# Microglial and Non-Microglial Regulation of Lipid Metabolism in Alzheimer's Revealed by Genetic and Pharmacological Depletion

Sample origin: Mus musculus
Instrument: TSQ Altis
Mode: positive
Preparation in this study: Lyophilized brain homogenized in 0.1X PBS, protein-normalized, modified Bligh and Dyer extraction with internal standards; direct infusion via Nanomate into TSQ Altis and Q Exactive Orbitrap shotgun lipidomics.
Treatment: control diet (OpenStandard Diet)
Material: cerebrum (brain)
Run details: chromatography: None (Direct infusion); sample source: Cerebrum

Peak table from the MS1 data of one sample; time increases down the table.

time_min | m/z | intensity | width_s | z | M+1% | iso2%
5.18 | 901.2 | 6.6e5 | 9 | - | - | -
5.20 | 829.2 | 6.5e5 | 8 | - | - | -
5.20 | 867.1 | 5.8e5 | 13 | - | - | -
5.20 | 833.3 | 4.8e5 | 13 | - | - | -
5.20 | 673.1 | 4.8e5 | 14 | - | - | -
5.21 | 779.8 | 6.1e5 | 6 | - | - | -
5.21 | 826.8 | 5.6e5 | 40 | - | - | -
5.21 | 824.6 | 5.5e5 | 266 | - | - | -
5.21 | 893.3 | 5.3e5 | 14 | - | - | -
5.22 | 838.3 | 8.0e5 | 12 | - | - | -
5.22 | 969.7 | 5.7e5 | 38 | 1 | 88 | -
5.24 | 806.9 | 7.6e5 | 8 | - | - | -
5.24 | 976.9 | 6.6e5 | 4 | - | - | -
5.24 | 927.6 | 5.4e5 | 22 | - | - | -
5.25 | 937.9 | 6.2e5 | 48 | - | - | -
5.26 | 979.6 | 6.7e5 | 18 | - | - | -
5.26 | 629.7 | 6.2e5 | 5 | - | - | -
5.26 | 948.0 | 5.0e5 | 24 | - | - | -
5.28 | 844.1 | 1.1e6 | 10 | - | - | -
5.28 | 944.0 | 6.1e5 | 19 | - | - | -
5.28 | 883.9 | 5.8e5 | 20 | - | - | -
5.28 | 868.1 | 5.6e5 | 13 | - | - | -
5.28 | 996.2 | 5.4e5 | 18 | - | - | -
5.28 | 970.2 | 5.1e5 | 32 | - | - | -
5.28 | 941.0 | 4.7e5 | 12 | - | - | -
5.29 | 919.1 | 7.9e5 | 16 | - | - | -
5.29 | 931.8 | 7.2e5 | 8 | - | - | -
5.29 | 773.3 | 6.6e5 | 11 | - | - | -
5.29 | 998.9 | 5.2e5 | 266 | - | - | -
5.29 | 828.0 | 5.0e5 | 16 | - | - | -
5.29 | 961.3 | 4.8e5 | 26 | - | - | -
5.30 | 854.0 | 5.3e5 | 8 | - | - | -
5.30 | 837.3 | 4.9e5 | 11 | - | - | -
5.30 | 830.3 | 4.8e5 | 5 | - | - | -
5.30 | 973.8 | 4.7e5 | 18 | - | - | -
5.32 | 967.0 | 5.3e5 | 18 | - | - | -
5.32 | 763.0 | 4.9e5 | 14 | - | - | -
5.33 | 915.0 | 5.9e5 | 14 | - | - | -
5.33 | 839.3 | 5.5e5 | 12 | - | - | -
5.33 | 869.7 | 5.5e5 | 55 | - | - | -
5.33 | 894.7 | 5.4e5 | 54 | - | - | -
5.34 | 986.1 | 5.8e5 | 18 | - | - | -
5.34 | 929.7 | 5.6e5 | 288 | - | - | -
5.36 | 676.5 | 6.0e5 | 14 | - | - | -
5.36 | 866.5 | 5.2e5 | 26 | - | - | -
5.36 | 842.8 | 5.2e5 | 6 | - | - | -
5.36 | 940.1 | 4.9e5 | 13 | - | - | -
5.36 | 854.8 | 4.7e5 | 9 | - | - | -
5.36 | 709.7 | 4.7e5 | 9 | - | - | -
5.36 | 965.7 | 4.7e5 | 31 | - | - | -
5.36 | 958.8 | 4.6e5 | 17 | - | - | -
5.37 | 752.6 | 8.0e5 | 59 | - | - | -
5.37 | 981.3 | 6.0e5 | 21 | - | - | -
5.37 | 716.6 | 5.2e5 | 30 | - | - | -
5.37 | 881.9 | 5.0e5 | 27 | - | - | -
5.37 | 949.8 | 4.9e5 | 40 | - | - | -
5.37 | 674.1 | 4.7e5 | 13 | - | - | -
5.38 | 920.8 | 7.5e5 | 16 | - | - | -
5.38 | 933.8 | 6.6e5 | 20 | - | - | -
5.38 | 839.6 | 6.1e5 | 21 | - | - | -
5.38 | 997.2 | 5.3e5 | 32 | - | - | -
5.38 | 903.6 | 5.2e5 | 5 | - | - | -
5.38 | 881.5 | 5.2e5 | 11 | - | - | -
5.38 | 932.7 | 4.9e5 | 19 | - | - | -
5.38 | 711.7 | 4.7e5 | 14 | - | - | -
5.40 | 837.6 | 6.7e5 | 38 | - | - | -
5.40 | 830.6 | 5.5e5 | 20 | - | - | -
5.40 | 951.6 | 5.4e5 | 33 | - | - | -
5.40 | 956.4 | 5.4e5 | 52 | - | - | -
5.40 | 867.7 | 5.4e5 | 16 | - | - | -
5.40 | 886.6 | 5.4e5 | 28 | - | - | -
5.40 | 984.8 | 5.1e5 | 33 | - | - | -
5.40 | 888.6 | 4.8e5 | 20 | - | - | -
5.41 | 605.2 | 6.5e5 | 8 | - | - | -
5.41 | 964.8 | 5.4e5 | 19 | - | - | -
5.41 | 831.1 | 5.3e5 | 18 | - | - | -
5.41 | 907.5 | 5.2e5 | 33 | - | - | -
5.41 | 922.5 | 5.0e5 | 18 | - | - | -
5.42 | 919.9 | 9.4e5 | 7 | - | - | -
5.42 | 760.6 | 8.0e5 | 91 | - | - | -
5.42 | 657.7 | 7.7e5 | 23 | - | - | -
5.42 | 713.4 | 5.4e5 | 47 | - | - | -
5.42 | 859.4 | 5.3e5 | 16 | - | - | -
5.42 | 995.4 | 5.0e5 | 14 | - | - | -
5.42 | 977.4 | 4.9e5 | 26 | - | - | -
5.44 | 821.8 | 6.6e5 | 12 | - | - | -
5.44 | 849.8 | 6.3e5 | 5 | - | - | -
5.44 | 750.1 | 5.3e5 | 10 | - | - | -
5.44 | 885.9 | 4.7e5 | 3 | - | - | -
5.44 | 701.5 | 4.7e5 | 18 | - | - | -
5.45 | 638.1 | 7.0e5 | 26 | - | - | -
5.45 | 921.6 | 5.7e5 | 19 | - | - | -
5.45 | 748.3 | 5.5e5 | 28 | - | - | -
5.45 | 908.7 | 5.4e5 | 31 | - | - | -
5.45 | 958.2 | 4.9e5 | 12 | - | - | -
5.46 | 823.3 | 8.4e5 | 3 | - | - | -
5.46 | 926.2 | 5.0e5 | 9 | - | - | -
5.49 | 807.6 | 7.6e5 | 47 | - | - | -
5.49 | 889.4 | 5.4e5 | 30 | - | - | -
5.49 | 911.0 | 5.3e5 | 10 | - | - | -
5.49 | 945.3 | 4.8e5 | 34 | - | - | -
5.50 | 848.3 | 1.3e6 | 18 | - | - | -
5.50 | 716.0 | 1.1e6 | 28 | - | - | -
5.50 | 822.6 | 5.9e5 | 20 | - | - | -
5.50 | 763.6 | 5.8e5 | 47 | - | - | -
5.50 | 851.5 | 5.8e5 | 42 | - | - | -
5.50 | 868.2 | 5.5e5 | 16 | - | - | -
5.50 | 954.1 | 5.2e5 | 13 | - | - | -
5.50 | 939.1 | 5.0e5 | 40 | - | - | -
5.50 | 926.8 | 4.8e5 | 23 | - | - | -
5.50 | 771.9 | 4.6e5 | 8 | - | - | -
5.52 | 985.7 | 7.3e5 | 13 | 1 | 70 | -
5.52 | 615.8 | 5.4e5 | 6 | - | - | -
5.52 | 707.2 | 4.8e5 | 14 | - | - | -
5.53 | 829.5 | 7.0e5 | 18 | - | - | -
5.53 | 908.1 | 5.0e5 | 9 | 1 | 82 | -
5.54 | 928.6 | 8.7e5 | 2 | - | - | -
5.54 | 925.3 | 4.7e5 | 7 | - | - | -
5.56 | 746.3 | 7.4e5 | 18 | - | - | -
5.56 | 873.4 | 5.1e5 | 38 | - | - | -
5.56 | 994.0 | 4.8e5 | 41 | - | - | -
5.57 | 788.7 | 1.4e6 | 5 | - | - | -
5.57 | 891.8 | 8.3e5 | 6 | - | - | -
5.57 | 891.0 | 7.2e5 | 15 | - | - | -
5.57 | 811.4 | 7.0e5 | 13 | - | - | -
5.57 | 923.6 | 5.8e5 | 53 | - | - | -
5.57 | 995.7 | 5.6e5 | 37 | - | - | -
5.58 | 805.3 | 1.0e6 | 10 | - | - | -
5.58 | 865.8 | 5.9e5 | 18 | - | - | -
5.58 | 677.6 | 5.8e5 | 20 | - | - | -
5.58 | 659.2 | 5.2e5 | 8 | - | - | -
5.58 | 967.4 | 5.2e5 | 23 | - | - | -
5.60 | 915.1 | 6.0e5 | 10 | - | - | -
5.60 | 832.3 | 5.9e5 | 19 | - | - | -
5.60 | 986.4 | 4.7e5 | 32 | - | - | -
5.61 | 760.2 | 7.8e5 | 7 | - | - | -
5.61 | 676.9 | 7.7e5 | 20 | - | - | -
5.61 | 723.6 | 7.0e5 | 14 | - | - | -
5.61 | 753.2 | 6.6e5 | 16 | - | - | -
5.61 | 861.6 | 6.2e5 | 28 | - | - | -
5.61 | 665.4 | 5.5e5 | 17 | 1 | 50 | -
5.61 | 653.4 | 4.9e5 | 38 | - | - | -
5.62 | 893.6 | 8.2e5 | 14 | - | - | -
5.62 | 605.7 | 5.1e5 | 9 | - | - | -
5.64 | 717.3 | 8.0e5 | 5 | - | - | -
5.64 | 973.5 | 5.0e5 | 29 | 1 | 79 | -
5.65 | 855.6 | 6.3e5 | 43 | - | - | -
5.65 | 887.0 | 5.9e5 | 29 | 1 | 84 | -
5.65 | 857.6 | 5.8e5 | 10 | - | - | -
5.65 | 902.8 | 5.5e5 | 22 | - | - | -
5.65 | 896.2 | 5.0e5 | 19 | - | - | -
5.65 | 843.2 | 5.0e5 | 12 | - | - | -
5.66 | 806.2 | 1.0e6 | 9 | - | - | -
5.66 | 919.0 | 6.9e5 | 11 | - | - | -
5.66 | 862.9 | 5.4e5 | 11 | - | - | -
5.66 | 882.8 | 5.0e5 | 14 | - | - | -
5.66 | 911.4 | 4.8e5 | 22 | - | - | -
5.66 | 927.3 | 4.8e5 | 13 | - | - | -
5.68 | 691.7 | 2.3e6 | 9 | - | - | -
5.68 | 953.8 | 7.7e5 | 36 | - | - | -
5.68 | 810.2 | 7.1e5 | 13 | - | - | -
5.68 | 671.7 | 6.6e5 | 9 | - | - | -
5.68 | 927.0 | 5.4e5 | 14 | - | - | -
5.68 | 922.2 | 5.2e5 | 59 | - | - | -
5.68 | 777.8 | 5.1e5 | 22 | - | - | -
5.68 | 853.7 | 4.8e5 | 45 | - | - | -
5.68 | 903.2 | 4.7e5 | 31 | - | - | -
5.68 | 894.0 | 4.7e5 | 14 | 1 | 85 | -
5.69 | 657.9 | 6.2e5 | 18 | - | - | -
5.69 | 750.3 | 5.5e5 | 15 | - | - | -
5.69 | 992.7 | 5.1e5 | 16 | 1 | 83 | -
5.69 | 658.5 | 5.0e5 | 75 | - | - | -
5.69 | 995.3 | 4.7e5 | 10 | - | - | -
5.70 | 884.7 | 6.8e5 | 47 | - | - | -
5.70 | 717.7 | 6.1e5 | 289 | - | - | -
5.70 | 729.7 | 5.8e5 | 13 | - | - | -
5.70 | 635.1 | 5.7e5 | 22 | - | - | -
5.70 | 908.2 | 5.1e5 | 8 | - | - | -
5.70 | 993.2 | 4.8e5 | 34 | - | - | -
5.70 | 873.6 | 4.6e5 | 29 | - | - | -
5.72 | 854.3 | 7.0e5 | 6 | - | - | -
5.72 | 801.8 | 6.9e5 | 7 | - | - | -
5.72 | 899.4 | 6.0e5 | 14 | - | - | -
5.72 | 875.6 | 5.7e5 | 6 | - | - | -
5.72 | 856.6 | 5.6e5 | 29 | - | - | -
5.72 | 674.5 | 5.0e5 | 30 | - | - | -
5.72 | 952.0 | 4.9e5 | 7 | - | - | -
5.72 | 851.8 | 4.9e5 | 10 | - | - | -
5.72 | 700.6 | 4.7e5 | 6 | - | - | -
5.72 | 711.8 | 4.7e5 | 18 | - | - | -
5.73 | 657.5 | 8.2e5 | 22 | - | - | -
5.73 | 955.2 | 8.0e5 | 5 | 1 | 81 | -
5.73 | 857.4 | 5.4e5 | 6 | - | - | -
5.73 | 901.6 | 5.4e5 | 8 | - | - | -
5.73 | 749.7 | 5.1e5 | 6 | - | - | -
5.73 | 991.1 | 4.7e5 | 7 | - | - | -
5.74 | 900.2 | 7.5e5 | 6 | - | - | -
5.74 | 716.3 | 7.2e5 | 40 | - | - | -
5.74 | 884.2 | 6.7e5 | 14 | - | - | -
5.74 | 897.4 | 6.5e5 | 23 | - | - | -
